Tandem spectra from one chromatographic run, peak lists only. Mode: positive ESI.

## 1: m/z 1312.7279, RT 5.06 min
226.1188 999
410.2410 542
453.2457 484
436.2556 481
183.1504 472
340.1672 424
211.1463 361
268.1640 317
511.2892 317
323.1698 307
367.2334 306
862.4724 279
566.3304 275
1072.6135 265
697.3702 228
339.1991 217
480.3117 216
169.0990 207

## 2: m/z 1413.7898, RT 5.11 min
226.1190 999
341.1822 580
309.1786 474
552.3134 369
436.2513 278
453.2485 243
354.1767 232
1245.6621 181
624.3666 156
227.1223 155
598.3102 145
323.1710 142
533.3011 131
183.1491 128
342.1866 127
410.2387 122
1144.6372 119
1143.6479 106

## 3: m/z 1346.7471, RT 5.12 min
438.2336 999
226.1191 302
323.1708 209
436.2549 205
439.2373 192
565.3048 164
268.1337 118
183.1480 106
1060.6089 101
494.2653 94
305.1592 88
624.3708 84
286.1383 84
440.2401 81
551.3206 77
1059.6180 76
511.2853 63
324.1755 61

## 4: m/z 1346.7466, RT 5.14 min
438.2357 999
226.1182 428
323.1690 276
439.2383 258
436.2590 188
1059.6143 178
341.1835 144
211.1417 110
606.3576 108
440.2416 107
625.3735 104
598.2940 103
399.2193 100
426.2339 97
381.2083 97
1060.6292 95
624.3709 95
480.3227 93

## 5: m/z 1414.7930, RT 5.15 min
226.1166 999
345.1771 982
341.1830 585
436.2564 558
624.3707 342
346.1792 273
211.1429 245
780.4303 235
555.3169 220
323.1700 213
227.1171 191
453.2448 177
183.1483 172
198.1233 164
556.3133 154
781.4279 153
552.3213 132
598.3029 130

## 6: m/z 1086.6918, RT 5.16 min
226.1178 999
211.1438 498
268.1297 487
436.2498 438
183.1482 436
286.1400 423
381.2126 363
399.2245 326
198.1240 279
624.3668 275
354.1763 257
371.2289 254
323.1698 249
511.2846 244
598.2994 230
453.2459 195
1060.5967 194
862.4799 194

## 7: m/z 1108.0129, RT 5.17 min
226.1185 999
345.1764 666
436.2571 562
183.1480 520
211.1426 366
323.1714 324
198.1250 286
408.2603 251
354.1788 224
598.3011 218
624.3754 212
339.2015 200
226.1521 166
470.2435 154
410.2373 153
599.2977 147
507.2224 146
780.4255 129

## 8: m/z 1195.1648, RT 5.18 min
226.1186 999
286.1403 459
211.1435 449
268.1299 448
183.1477 447
436.2537 415
381.2131 393
399.2221 336
323.1702 293
507.2186 263
511.2852 256
371.2273 243
598.2999 238
1143.6484 224
327.1655 221
624.3758 213
1059.6062 196
437.2555 183

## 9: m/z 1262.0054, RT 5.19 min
226.1185 999
211.1445 990
183.1480 807
436.2532 795
511.2929 794
203.1222 705
323.1698 688
598.2991 501
327.1638 480
624.3646 463
339.2045 423
1059.6217 411
408.2575 389
438.3062 369
110.0686 351
354.1747 346
155.1162 342
697.3634 324

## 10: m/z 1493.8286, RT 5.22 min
226.1194 999
436.2516 734
381.2066 658
323.1740 599
399.2192 582
286.1399 499
1293.0402 452
437.2605 427
624.3679 388
598.3029 381
408.2620 376
438.2310 356
511.2902 320
1292.6914 320
1060.6290 303
367.2373 302
1059.6136 300
298.1758 289

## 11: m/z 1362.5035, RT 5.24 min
345.1774 999
226.1170 547
780.4193 320
436.2520 316
410.2403 283
480.3211 269
566.3318 260
346.1809 219
367.2314 198
733.4297 186
227.1206 175
555.3169 157
268.1642 155
282.1806 153
211.1431 142
425.2540 142
862.4689 139
183.1505 138

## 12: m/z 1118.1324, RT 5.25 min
226.1164 999
183.1492 416
453.2397 397
169.0947 389
211.1472 356
268.1638 329
436.2506 317
410.2382 259
624.3731 235
169.1335 227
598.3057 220
198.1260 208
473.2371 176
519.2606 166
578.3010 164
339.1980 159
344.1974 159
115.0837 155

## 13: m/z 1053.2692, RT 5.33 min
226.1170 999
183.1481 520
211.1444 504
436.2554 344
197.1272 322
203.1206 269
354.1756 238
624.3682 224
227.1216 193
598.3068 192
169.1356 190
323.1737 190
356.1959 187
453.2458 184
310.2165 173
697.3664 172
268.1665 170
242.1534 161

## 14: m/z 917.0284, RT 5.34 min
226.1188 999
183.1496 485
198.1229 351
169.1340 329
211.1445 316
323.1702 291
227.1188 275
697.3682 231
245.1320 215
624.3661 203
889.5300 203
660.8692 189
598.3135 184
471.2471 181
473.2389 175
268.1391 169
261.1339 166
217.1344 161

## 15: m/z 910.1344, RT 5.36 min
226.1202 999
211.1445 469
183.1476 380
354.1775 300
245.1299 257
465.2116 241
169.1324 236
227.1015 209
198.1244 208
212.1445 178
624.3632 174
205.1206 169
578.3489 167
115.0826 164
339.1996 162
459.2282 155
294.1908 153
729.3986 153

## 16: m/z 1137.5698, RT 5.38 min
226.1167 999
183.1497 439
211.1432 428
453.2469 378
339.1998 309
212.1419 276
436.2574 273
572.3320 269
233.1296 265
169.1325 260
323.1663 251
426.2318 246
697.3716 234
345.1781 233
199.1769 224
410.2383 201
1060.6206 196
566.3256 189

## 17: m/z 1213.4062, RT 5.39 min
226.1191 999
268.1644 408
211.1405 333
183.1498 311
323.1695 305
169.0979 272
340.1781 228
367.2322 222
217.1366 217
197.1267 204
1143.6531 201
862.4900 195
227.1238 192
697.3873 182
436.2479 181
624.3704 177
212.1046 175
566.3245 170

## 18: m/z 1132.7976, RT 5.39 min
226.1177 999
183.1487 537
211.1454 488
323.1706 269
436.2518 266
136.0758 250
282.1814 246
410.2460 203
318.1438 166
270.1794 158
245.1263 158
367.2279 156
243.1522 151
863.4796 151
549.3365 147
345.1736 141
889.5386 140
205.1155 136

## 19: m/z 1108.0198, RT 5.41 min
226.1197 999
345.1740 555
436.2611 451
211.1447 354
183.1476 353
323.1721 220
408.2603 190
555.3188 185
780.4248 163
198.1215 159
781.4124 157
470.2423 143
354.1715 140
340.1904 140
437.2583 134
227.1123 133
473.2426 133
327.1698 132

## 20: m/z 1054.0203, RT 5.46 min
226.1185 999
183.1489 275
453.2445 218
437.2539 211
215.1402 210
436.2523 200
211.1446 195
309.1707 175
624.3784 175
511.2936 168
340.1799 159
169.1331 155
268.1622 154
862.4654 151
129.0991 144
245.1254 140
327.1646 135
697.3655 124

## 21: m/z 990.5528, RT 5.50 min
226.1180 999
183.1502 255
211.1445 224
198.1296 206
324.1765 158
159.0893 145
640.3618 140
354.1891 134
444.2387 132
753.4341 132
462.2763 129
323.1761 127
604.3505 123
169.1341 120
392.1861 118
812.4349 118
181.0957 117
873.6729 115

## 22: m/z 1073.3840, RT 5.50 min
226.1192 999
211.1432 364
183.1512 332
436.2591 332
566.3362 255
473.2382 222
339.2062 210
624.3576 192
198.1220 181
367.2292 181
217.1355 178
227.1092 163
453.2453 163
309.1550 161
661.3660 160
323.1736 150
511.2876 138
340.1921 134

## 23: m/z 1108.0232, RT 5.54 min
226.1187 999
345.1774 630
436.2554 350
323.1742 276
183.1493 207
408.2617 186
453.2483 166
230.1138 165
327.1674 163
484.7982 160
261.1220 148
437.2585 139
572.8208 134
211.1428 132
598.3120 127
353.2333 125
227.1295 120
556.3156 113

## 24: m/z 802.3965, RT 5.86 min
337.2723 999
338.2804 241
556.3035 203
220.0366 188
268.0588 127
286.0711 110
448.1128 87
184.0719 76
557.3002 59
466.1363 50
802.3948 45
188.0938 43
784.4099 43
217.1381 42
507.0040 41
263.2447 41
626.8775 39
95.0846 38

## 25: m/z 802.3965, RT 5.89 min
337.2729 999
220.0383 279
338.2776 153
556.3033 135
437.1864 66
268.0597 59
286.0632 52
95.0456 46
766.3860 42
137.1376 40
170.0802 40
604.3290 39
155.1138 39
181.1026 39
254.9265 38
802.3941 38
552.3136 35
473.1895 34

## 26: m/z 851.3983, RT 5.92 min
437.1941 999
385.2727 852
438.1937 360
220.0363 304
386.2700 146
652.3140 117
84.0820 108
282.1835 88
622.0408 85
199.1497 83
268.1333 81
250.0425 80
489.0411 76
109.1027 75
183.1600 75
131.0890 74
467.1096 72
439.2579 68

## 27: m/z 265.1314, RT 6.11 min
265.1327 999
247.1215 751
229.1121 150
211.1011 135
248.1270 95
212.1055 37
181.0408 30
179.0230 29
230.1233 28
243.0522 27
233.1233 25
201.0422 25
205.0368 25
133.0190 24
187.9575 24
193.0872 24
179.0601 23
84.9609 22

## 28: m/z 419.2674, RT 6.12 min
265.1321 999
247.1216 597
211.1014 180
229.1115 178
283.1418 167
266.1380 118
248.1246 61
215.0190 25
419.2707 23
247.3038 22
131.0002 20
247.9963 20
118.9815 20
313.1331 20
247.2628 19
261.0334 19
288.1536 19
314.1919 18

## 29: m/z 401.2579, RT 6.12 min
265.1327 999
247.1212 442
283.1404 152
211.1017 149
266.1381 86
248.1276 69
229.1114 67
249.1528 60
137.0144 42
267.1301 41
212.1002 40
319.1961 34
215.0564 33
195.1287 31
383.2795 30
227.0420 29
309.2514 28
151.9806 28

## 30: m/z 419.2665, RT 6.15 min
265.1327 999
247.1221 429
211.0990 154
266.1350 138
229.1108 82
248.1389 68
419.2685 58
283.1418 47
212.1006 46
269.9548 44
338.0211 44
193.0531 43
249.1217 40
330.0109 39
210.9462 39
229.0710 38
203.0107 37
136.9330 36

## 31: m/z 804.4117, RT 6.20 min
339.2867 999
220.0380 267
184.0708 205
340.2925 174
113.9638 142
226.1190 125
341.2892 119
97.1027 105
121.1065 88
495.3867 81
675.4054 81
694.4005 79
153.1308 74
556.2946 73
159.1378 71
346.9893 71
409.0655 71
342.2952 70

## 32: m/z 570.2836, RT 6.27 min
184.0727 999
313.2716 186
385.2719 122
124.9987 70
173.0176 68
173.1309 61
171.1111 60
311.2319 59
97.0633 55
471.1591 51
201.1663 50
309.0770 45
225.1663 44
392.0966 43
415.4730 42
293.9669 41
356.6645 39
473.2131 38

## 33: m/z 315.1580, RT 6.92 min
275.1515 999
257.1444 376
293.1633 296
239.1310 167
149.0575 127
276.1579 125
311.1717 110
105.0306 107
197.0135 84
271.1028 79
255.1107 67
151.0263 61
88.9814 54
309.1365 50
294.1736 44
258.1510 43
150.0638 41
91.0556 40

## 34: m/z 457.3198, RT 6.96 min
275.1526 999
293.1631 451
257.1429 206
239.1321 140
276.1554 91
294.1658 71
277.1833 56
311.1737 52
258.1476 30
240.1353 24
298.1702 14
259.1452 12
295.1693 10

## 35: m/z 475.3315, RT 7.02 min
275.1526 999
293.1628 388
257.1420 281
276.1571 142
294.1660 99
239.1285 72
258.1432 55
311.1811 51
275.2144 40
277.1615 37
275.0993 37
236.0492 29
240.1332 29
293.0012 24
459.2299 23
229.0723 23
319.1136 22
292.1310 22

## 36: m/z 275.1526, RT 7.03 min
275.1528 999
257.1431 310
239.1314 230
256.2552 31
259.1702 31
215.0273 28
241.1863 26
112.9887 26
242.1677 25
109.9975 25
97.0993 24
84.9673 24
203.1290 23
203.0677 23
258.1476 22
131.0018 21
223.1535 21
203.1032 21

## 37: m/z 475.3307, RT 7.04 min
275.1531 999
293.1628 384
257.1441 156
239.1305 134
276.1589 107
258.1456 80
294.1680 64
341.2086 38
279.0381 36
311.1730 36
427.0731 30
318.9913 29
121.0672 27
277.1536 26
178.1292 23
215.0206 23
287.2052 22
309.1294 21

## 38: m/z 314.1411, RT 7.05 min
275.1532 999
293.1618 409
149.0604 219
257.1428 195
105.0321 144
239.1416 136
148.9611 87
276.1530 82
165.0402 75
147.1155 72
150.0765 65
269.0863 62
311.1718 61
139.0089 58
295.1022 58
105.0712 54
133.0087 54
291.1228 53

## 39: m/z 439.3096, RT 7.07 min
275.1524 999
293.1650 337
276.1552 183
239.1317 181
257.1420 161
311.1696 84
258.1399 60
294.1701 56
353.2173 44
368.2720 38
140.0703 38
325.1093 38
179.0208 33
293.1274 33
217.0723 32
178.0314 31
415.1246 30
421.1611 30

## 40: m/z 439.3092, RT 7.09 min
275.1544 999
293.1636 687
257.1443 264
276.1618 223
239.1335 138
303.1908 109
311.1770 108
233.0819 81
242.8866 73
141.0275 71
242.0670 71
141.0843 69
285.1793 69
349.9803 64
301.1658 61
258.1516 59
341.2053 58
237.1201 58

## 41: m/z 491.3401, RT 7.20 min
301.1683 999
283.1575 483
302.1700 211
265.1460 205
284.1649 52
324.1946 33
303.1834 31
306.1579 27
85.1021 27
285.1736 27
132.9844 26
250.1516 21
273.1473 21
285.2442 20
219.0184 18
204.0148 18
285.0234 17
485.2103 16

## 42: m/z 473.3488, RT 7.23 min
303.1834 999
223.0488 737
322.2263 499
359.2087 480
377.2202 425
217.1270 396
167.0228 319
149.0109 273
267.1645 245
285.1725 245
322.7320 175
321.1951 175
304.1877 142
131.0020 137
285.2415 134
112.0283 120
378.2218 99
226.1309 51

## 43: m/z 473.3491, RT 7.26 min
303.1867 999
359.2097 756
223.0486 690
322.2259 515
377.2195 351
167.0213 321
217.1272 304
321.1962 213
285.1748 194
285.2410 194
267.1691 166
149.0116 156
131.0010 145
112.0275 133
304.1872 114
360.2167 113
322.7272 99
378.2326 99

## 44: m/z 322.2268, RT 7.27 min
303.1853 999
167.0231 517
285.1753 407
149.0109 318
109.1013 246
131.0016 237
285.2402 220
223.0470 209
304.1899 208
286.1816 169
267.1595 167
95.0893 131
301.1684 114
283.1567 69
134.9761 64
226.1317 59
96.9968 57
217.1235 57

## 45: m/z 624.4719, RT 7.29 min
325.2356 999
622.0287 978
322.2280 130
540.0056 119
321.2419 95
477.9898 68
326.2390 56
217.1263 53
303.1852 42
322.7268 41
558.0198 41
359.2101 34
223.0500 30
377.2200 30
393.9742 28
415.9717 26
475.9929 25
455.9912 24

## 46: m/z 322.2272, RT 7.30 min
303.1849 999
304.1875 231
167.0220 221
267.1631 219
223.0483 215
285.1719 200
131.0007 198
178.9786 103
286.1718 90
95.0880 89
259.1149 82
283.1581 76
149.0114 66
299.1342 62
133.9947 60
112.9867 57
301.1679 57
284.1579 53

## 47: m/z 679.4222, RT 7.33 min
303.1831 999
359.2103 550
341.2010 322
321.1950 229
377.2213 208
285.1739 197
569.4150 144
375.2495 131
377.1699 112
570.4152 107
360.2188 93
395.1890 89
184.0768 89
587.4154 87
304.1906 74
267.1646 65
315.1625 56
329.1986 52

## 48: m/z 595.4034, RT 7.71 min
335.1893 999
317.1795 602
336.1931 141
318.1820 101
353.1956 25
301.2052 23
319.1847 22
319.1574 19
337.1960 16

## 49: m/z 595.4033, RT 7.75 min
335.1898 999
317.1801 705
336.1929 170
318.1831 146
301.2007 41
319.1819 41
337.1877 41
353.1965 37
319.1553 34
339.1668 18
321.1581 15
344.1714 13
305.1502 12
354.1985 12

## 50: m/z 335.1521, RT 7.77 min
317.1802 999
140.9850 413
167.0025 346
174.9885 281
333.1532 244
189.0080 214
156.9789 213
157.0177 203
153.9925 191
331.1334 185
169.0008 178
177.0198 175
130.9991 167
151.0060 166
172.9879 150
201.0248 131
136.9876 118
318.1902 117

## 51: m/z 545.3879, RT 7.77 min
335.1893 999
317.1785 815
336.1929 157
318.1835 154
353.2000 25
354.2016 23
335.1414 22
319.1762 18
342.3237 18
317.2358 18
320.1842 17
337.1953 17
180.0469 17
322.9405 17
479.3644 16
110.9733 15
359.2052 14
317.3653 12

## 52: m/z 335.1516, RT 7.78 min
317.1783 999
189.0055 447
174.9888 300
168.9799 298
153.9954 261
143.0001 247
209.0113 241
191.0038 241
177.0212 232
131.0021 214
318.1808 203
170.9931 202
333.1440 179
142.9788 172
151.0030 161
140.9878 159
122.9732 148
167.0148 148

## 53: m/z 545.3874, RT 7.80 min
335.1898 999
317.1799 790
336.1935 182
318.1830 112
184.0732 44
301.2036 42
343.2010 26
353.2017 25
319.1867 24
282.1286 23
140.0698 20
416.7918 18
344.1935 17
337.1857 17
263.2335 16
302.2013 16
197.0754 15
155.0423 15

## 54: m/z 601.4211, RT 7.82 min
323.1956 999
324.2015 190
335.1865 117
339.1803 62
317.1793 51
338.1848 40
273.1776 37
325.1986 34
340.1873 32
331.2106 30
231.0825 28
135.1277 27
353.2768 26
237.1803 25
332.2177 24
172.9551 23
302.2007 22
525.3438 21

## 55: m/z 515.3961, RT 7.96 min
331.2184 999
350.2576 870
223.0491 719
387.2403 621
231.1422 616
313.2070 475
405.2511 403
112.0273 333
349.2253 262
350.7590 256
295.1958 203
232.1458 195
167.0227 195
149.0116 190
131.0027 166
240.1500 165
313.2775 148
332.2203 126

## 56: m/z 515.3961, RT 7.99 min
331.2159 999
223.0478 674
231.1437 518
387.2421 445
350.2578 381
405.2512 326
313.2043 306
167.0224 304
112.0282 249
350.7579 196
332.2190 160
313.2736 157
149.0119 147
240.1511 116
121.0324 108
95.0854 99
131.0051 92
388.2442 89

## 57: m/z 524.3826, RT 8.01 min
405.2151 999
313.2738 581
241.0206 311
461.2430 250
406.2189 229
387.2090 183
402.2146 180
365.1992 172
369.1959 157
403.2137 157
209.0899 157
314.2768 155
347.1889 146
233.0328 144
409.2057 130
311.1765 129
193.0029 125
314.1671 120

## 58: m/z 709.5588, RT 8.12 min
379.2819 999
353.2659 399
380.2857 227
354.2692 76
381.2856 34
184.0736 14
355.2733 12

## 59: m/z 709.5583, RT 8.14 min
379.2820 999
353.2671 432
380.2855 191
354.2695 70
381.2855 37
184.0741 18
355.2687 11
337.1699 10

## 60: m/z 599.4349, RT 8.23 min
337.2059 999
355.2197 355
319.1949 331
338.2086 242
320.1992 109
339.2086 98
356.2206 88
337.2518 58
369.2169 43
135.1118 41
190.0262 41
193.0544 39
274.9009 38
226.0855 36
419.1744 35
175.1374 35
184.0780 34
209.1873 34

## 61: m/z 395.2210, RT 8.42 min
174.9902 999
189.0050 592
177.0068 499
173.0087 337
170.9958 306
158.9963 289
203.0207 248
142.9994 212
148.9619 202
199.0265 201
157.0168 194
145.0173 182
185.0114 168
167.0355 167
116.9743 164
140.9854 158
130.9988 156
191.0031 153

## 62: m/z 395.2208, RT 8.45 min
174.9905 999
189.0072 702
170.9962 291
173.0116 241
177.0061 236
158.9952 234
148.9628 209
195.0688 203
185.0118 196
191.0008 189
181.0526 184
203.0237 182
367.2017 181
176.9862 163
191.0232 147
130.9993 145
156.9813 141
116.9710 134

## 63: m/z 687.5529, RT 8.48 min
687.5536 999
383.3155 237
184.0714 122
578.5206 118
239.2368 115
577.5175 115
431.3130 90
436.8394 77
411.3431 75
229.0063 73
437.3641 70
313.2809 68
384.3231 68
327.9640 61
123.1285 61
241.0587 60
284.9235 60
361.1908 60

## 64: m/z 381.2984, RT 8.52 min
189.0059 999
174.9895 976
203.0221 837
185.0103 709
170.9958 507
176.9865 493
199.0252 485
191.0020 428
181.0537 367
140.9841 340
156.9815 261
161.0105 247
143.0021 245
171.0331 244
151.0060 238
153.0193 235
163.0062 233
167.0374 230

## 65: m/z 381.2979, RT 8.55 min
189.0054 999
174.9898 673
185.0114 511
203.0202 494
199.0281 357
187.0029 327
170.9941 299
176.9882 254
205.0143 227
161.0097 205
140.9855 178
183.0316 174
191.0039 172
172.9898 167
131.0006 157
157.0187 153
143.0019 152
215.0365 151

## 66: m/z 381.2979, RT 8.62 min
189.0063 999
185.0102 877
381.2979 837
203.0212 585
174.9888 570
170.9960 512
130.9995 393
153.0201 351
191.0019 322
199.0255 290
157.0172 285
201.0207 272
142.9992 265
205.0178 260
149.0097 247
187.0095 241
176.9864 194
217.0353 191

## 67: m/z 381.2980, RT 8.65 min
189.0063 999
381.2990 760
185.0110 563
174.9903 555
131.0001 478
203.0243 327
170.9952 308
157.0163 261
199.0272 255
187.0086 252
153.0194 249
172.9900 232
169.0295 193
149.0103 177
191.0020 177
176.9851 176
132.9968 171
165.0234 160

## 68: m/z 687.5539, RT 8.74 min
687.5519 999
577.5248 157
409.3282 110
599.4941 107
383.3272 103
123.1207 96
549.4966 90
328.2360 80
431.3226 79
520.0338 68
384.3193 67
385.3114 67
265.2522 66
410.3407 63
478.3244 58
135.1166 58
121.0958 55
211.2467 53

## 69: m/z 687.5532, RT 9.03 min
687.5573 999
383.3174 112
409.3271 86
577.5193 82
431.3141 69
599.5079 53
405.2990 51
384.3269 48
406.3022 35
265.2486 34
432.3210 33
239.2373 31
184.0811 24
549.4864 23
578.5345 22
249.1137 21
247.2440 21
110.1084 20

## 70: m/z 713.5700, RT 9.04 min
713.5715 999
575.4997 216
411.3529 196
433.3327 138
576.5100 125
409.3333 90
337.2705 72
597.4753 45
245.2261 42
435.3438 41
410.3386 39
367.3215 37
457.3272 34
437.3586 33
280.3031 32
577.5092 31
598.4791 31
239.2547 30

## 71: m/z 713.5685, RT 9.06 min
713.5701 999
575.5032 375
337.2766 125
711.4247 100
435.3528 92
577.5217 90
576.5018 76
239.2353 67
412.3429 63
433.3282 61
137.1335 57
339.2943 52
411.3446 50
431.3232 47
147.1168 43
265.2624 41
409.3318 39
597.4763 36

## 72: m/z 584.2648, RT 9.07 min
299.1409 999
286.1321 328
300.1416 210
287.1365 144
271.1410 88
584.2665 75
184.0725 40
227.1169 39
285.1306 36
570.2556 35
416.1042 35
282.2730 29
260.0205 28
135.1169 27
221.1287 26
321.1894 26
525.2515 25
145.1019 25

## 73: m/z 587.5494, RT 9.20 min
587.5466 999
184.0731 94
337.0944 33
542.3242 29
585.4288 26
189.0030 25
298.9262 25

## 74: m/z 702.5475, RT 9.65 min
339.2897 999
184.0743 907
337.2755 427
299.0651 267
313.2719 236
279.2661 219
355.0675 208
340.2925 189
266.2864 163
356.0704 137
185.0756 115
364.2644 114
223.0632 107
121.1026 91
308.2989 91
135.1167 90
300.0618 84
561.5379 81

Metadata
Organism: Homo sapiens
Acquired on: maXis
Study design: Untargeted LC-MS/MS metabolomics of human breast milk samples from healthy donors, extracted with methanol-water and run in plates alongside solvent blanks. The deposit is a sample collection without an intervention or group comparison.
Sample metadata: method: positive ESI, C18 RP-UPLC, maXis Impact, 5 uL injection; clinical group: healthy; material: breast milk; extract: methanol-water (4:1)
Tags: breast milk, GNPS, SEED CMI
